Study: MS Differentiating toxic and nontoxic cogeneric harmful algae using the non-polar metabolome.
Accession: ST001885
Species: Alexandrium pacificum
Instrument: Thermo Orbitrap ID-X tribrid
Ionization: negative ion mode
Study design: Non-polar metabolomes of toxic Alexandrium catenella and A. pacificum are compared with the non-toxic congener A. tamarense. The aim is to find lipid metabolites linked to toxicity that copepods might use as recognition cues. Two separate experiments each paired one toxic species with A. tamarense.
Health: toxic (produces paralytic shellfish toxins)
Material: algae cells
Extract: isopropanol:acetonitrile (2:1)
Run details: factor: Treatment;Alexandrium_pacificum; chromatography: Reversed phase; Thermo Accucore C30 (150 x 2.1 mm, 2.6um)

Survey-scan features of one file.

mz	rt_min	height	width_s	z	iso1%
529.303	1.01	3.9e5	19	1	35
1093.763	1.01	3.1e5	11	1	55
384.247	1.01	2.5e5	24	-	-
685.426	1.01	2.3e5	8	-	-
557.332	1.01	2.3e5	31	-	-
345.228	1.01	2.3e5	10	-	-
213.150	1.01	2.1e5	8	-	-
433.237	1.01	1.8e5	13	-	-
516.291	1.01	1.5e5	3	-	-
558.300	1.01	1.4e5	9	-	-
413.255	1.02	8.5e5	23	1	32
427.270	1.02	7.0e5	33	1	29
457.281	1.02	6.9e5	18	-	-
243.161	1.02	6.8e5	10	-	-
373.223	1.02	6.0e5	12	-	-
425.255	1.02	5.4e5	17	1	31
401.254	1.02	4.9e5	13	-	-
359.126	1.02	4.4e5	8	-	-
391.179	1.02	4.1e5	12	-	-
395.244	1.02	4.0e5	18	-	-
655.338	1.02	2.9e5	7	-	-
611.343	1.02	2.5e5	15	-	-
672.269	1.02	2.3e5	5	-	-
523.292	1.02	2.2e5	13	-	-
573.327	1.02	2.1e5	15	-	-
470.285	1.02	2.0e5	14	-	-
625.359	1.02	1.8e5	20	-	-
493.282	1.02	1.5e5	5	-	-
361.123	1.02	1.4e5	7	-	-
443.265	1.02	6.2e5	17	-	-
351.217	1.02	2.3e5	11	-	-
307.192	1.02	1.6e5	9	-	-
687.359	1.02	1.6e5	14	-	-
653.354	1.02	1.4e5	12	-	-
369.228	1.03	7.8e5	17	-	-
439.270	1.03	5.9e5	19	-	-
485.276	1.03	5.8e5	17	-	-
301.202	1.03	5.2e5	9	-	-
513.308	1.03	4.0e5	30	1	34
445.281	1.03	2.2e5	11	-	-
459.297	1.03	2.0e5	22	-	-
465.250	1.03	1.9e5	9	-	-
643.370	1.03	1.8e5	18	-	-
715.355	1.03	1.7e5	9	-	-
595.348	1.03	1.4e5	25	-	-
642.290	1.04	4.7e5	9	-	-
191.108	1.04	4.4e5	6	-	-
487.292	1.04	4.0e5	17	-	-
295.192	1.04	3.7e5	13	-	-
684.433	1.04	3.3e5	10	-	-
539.287	1.04	3.0e5	11	-	-
409.260	1.04	2.9e5	30	-	-
495.297	1.04	2.6e5	28	-	-
515.324	1.04	2.5e5	28	-	-
340.221	1.04	2.5e5	9	-	-
567.317	1.04	2.4e5	14	-	-
537.308	1.04	1.7e5	11	-	-
685.380	1.04	1.6e5	6	-	-
465.286	1.04	1.5e5	22	-	-
542.306	1.04	1.4e5	14	-	-
437.222	1.04	1.4e5	5	-	-
174.956	1.05	5.4e5	26	-	-
453.286	1.05	5.2e5	26	-	-
471.297	1.05	4.9e5	29	-	-
555.317	1.05	3.7e5	24	-	-
1009.705	1.05	3.2e5	6	1	60
569.333	1.05	3.1e5	30	-	-
553.303	1.05	2.8e5	14	-	-
501.308	1.05	2.8e5	25	-	-
545.334	1.05	2.2e5	15	-	-
597.328	1.05	2.1e5	20	-	-
458.285	1.05	1.8e5	13	-	-
622.359	1.05	1.8e5	10	-	-
444.269	1.05	1.8e5	13	-	-
534.229	1.05	1.6e5	7	-	-
505.258	1.05	1.5e5	8	-	-
473.178	1.05	1.4e5	9	-	-
645.309	1.06	3.7e5	8	-	-
585.328	1.06	3.3e5	15	1	40
354.236	1.06	2.7e5	12	-	-
219.103	1.06	2.4e5	6	-	-
509.313	1.06	2.1e5	30	-	-
373.202	1.06	1.7e5	12	-	-
639.375	1.06	1.5e5	49	-	-
437.143	1.06	1.4e5	5	-	-
483.297	1.07	4.6e5	31	1	27
599.343	1.07	2.9e5	22	-	-
647.306	1.07	2.0e5	9	-	-
1116.709	1.07	1.7e5	19	-	-
500.295	1.07	1.6e5	14	-	-
440.274	1.07	1.4e5	21	-	-
227.165	1.07	1.4e5	10	-	-
160.842	1.08	7.5e5	3	-	-
420.251	1.08	2.4e5	8	-	-
451.271	1.08	2.1e5	16	-	-
644.287	1.08	2.0e5	9	-	-
257.176	1.09	5.2e5	15	-	-
652.319	1.09	4.1e5	9	1	39
493.318	1.09	3.8e5	10	-	-
315.218	1.09	3.7e5	12	-	-
423.275	1.09	3.2e5	27	-	-
481.281	1.09	3.0e5	17	1	40
386.263	1.09	2.3e5	21	-	-
283.138	1.09	2.3e5	6	-	-
769.316	1.09	2.0e5	6	-	-
627.375	1.09	1.9e5	40	-	-
613.359	1.09	1.8e5	35	-	-
373.259	1.09	1.6e5	15	-	-
372.247	1.09	1.4e5	11	-	-
387.185	1.09	1.4e5	6	-	-
293.176	1.10	3.9e5	8	-	-
525.308	1.10	3.3e5	26	1	39
359.244	1.10	2.5e5	12	-	-
766.297	1.10	2.5e5	7	-	-
365.233	1.10	2.1e5	19	-	-
337.238	1.11	2.7e5	12	-	-
1114.712	1.12	5.0e5	27	1	52
387.286	1.12	2.5e5	6	-	-
843.467	1.12	1.5e5	7	-	-
1067.702	1.13	3.8e5	11	-	-
385.259	1.14	8.5e5	20	-	-
174.827	1.14	2.4e5	15	-	-
512.961	1.14	1.7e5	12	-	-
657.385	1.14	1.5e5	28	-	-
669.385	1.14	1.5e5	22	-	-
527.324	1.14	3.9e5	36	-	-
379.249	1.14	1.7e5	17	-	-
242.083	1.14	1.5e5	8	-	-
432.188	1.15	3.1e5	9	-	-
299.223	1.16	6.9e5	11	-	-
499.172	1.16	3.5e5	8	1	19
309.207	1.16	3.2e5	28	-	-
1068.706	1.16	2.6e5	17	-	-
429.286	1.16	2.6e5	35	-	-
719.340	1.16	1.6e5	6	-	-
345.183	1.16	1.5e5	14	-	-
421.155	1.17	1.6e5	8	-	-
497.313	1.18	3.9e5	39	-	-
539.324	1.18	2.6e5	32	-	-
442.290	1.18	2.1e5	25	-	-
987.523	1.18	1.9e5	26	-	-
1123.649	1.18	1.5e5	4	1	51
529.339	1.19	2.6e5	36	-	-
309.153	1.19	2.5e5	11	-	-
168.836	1.20	9.5e5	17	-	-
400.279	1.20	2.7e5	18	-	-
300.226	1.20	1.6e5	9	-	-
512.332	1.21	1.9e5	31	-	-
1127.724	1.22	2.2e5	8	-	-
194.082	1.23	1.4e5	7	-	-
329.233	1.24	4.5e5	13	1	24
443.302	1.24	3.2e5	26	-	-
571.348	1.24	2.5e5	38	-	-
515.243	1.24	1.9e5	27	-	-
472.300	1.24	1.9e5	18	-	-
384.124	1.24	1.8e5	8	-	-
255.197	1.25	7.0e5	10	-	-
176.826	1.25	1.7e5	15	-	-
399.275	1.26	9.1e5	25	-	-
397.260	1.26	7.2e5	31	-	-
1167.656	1.26	1.4e5	7	-	-
412.279	1.26	1.5e5	31	-	-
1113.708	1.27	7.7e5	27	-	-
441.286	1.27	7.5e5	33	-	-
437.291	1.27	2.6e5	20	-	-
553.340	1.27	2.3e5	41	-	-
414.294	1.27	1.5e5	27	-	-
1165.651	1.28	9.4e5	6	1	69
266.152	1.28	5.9e5	9	-	-
541.339	1.28	2.9e5	49	-	-
502.339	1.28	2.3e5	7	-	-
491.267	1.28	1.5e5	6	-	-
208.098	1.29	6.6e5	7	1	15
473.313	1.29	1.6e5	36	-	-
415.270	1.30	5.8e5	29	1	26
174.829	1.30	4.8e5	17	-	-
467.302	1.30	3.6e5	38	-	-
382.268	1.30	2.5e5	18	-	-
787.337	1.30	1.6e5	7	1	44
562.956	1.31	5.7e5	6	1	16
413.291	1.32	5.4e5	22	-	-
709.321	1.32	3.1e5	7	-	-
269.213	1.32	2.7e5	12	-	-
289.181	1.32	2.5e5	16	-	-
267.144	1.32	2.4e5	9	-	-
456.305	1.32	1.8e5	43	-	-
215.165	1.33	2.5e5	8	-	-
673.344	1.33	2.1e5	10	-	-
398.263	1.33	2.0e5	29	-	-
323.223	1.34	6.2e5	11	1	30
511.329	1.34	4.4e5	46	-	-
343.249	1.37	8.0e5	11	1	21
455.302	1.37	6.8e5	33	-	-
599.289	1.37	1.5e5	20	-	-
312.226	1.37	3.1e5	13	-	-
583.348	1.37	2.6e5	35	-	-
669.258	1.37	2.0e5	7	-	-
271.228	1.37	1.4e5	6	-	-
527.254	1.38	5.5e5	9	1	28
485.313	1.38	3.9e5	34	-	-
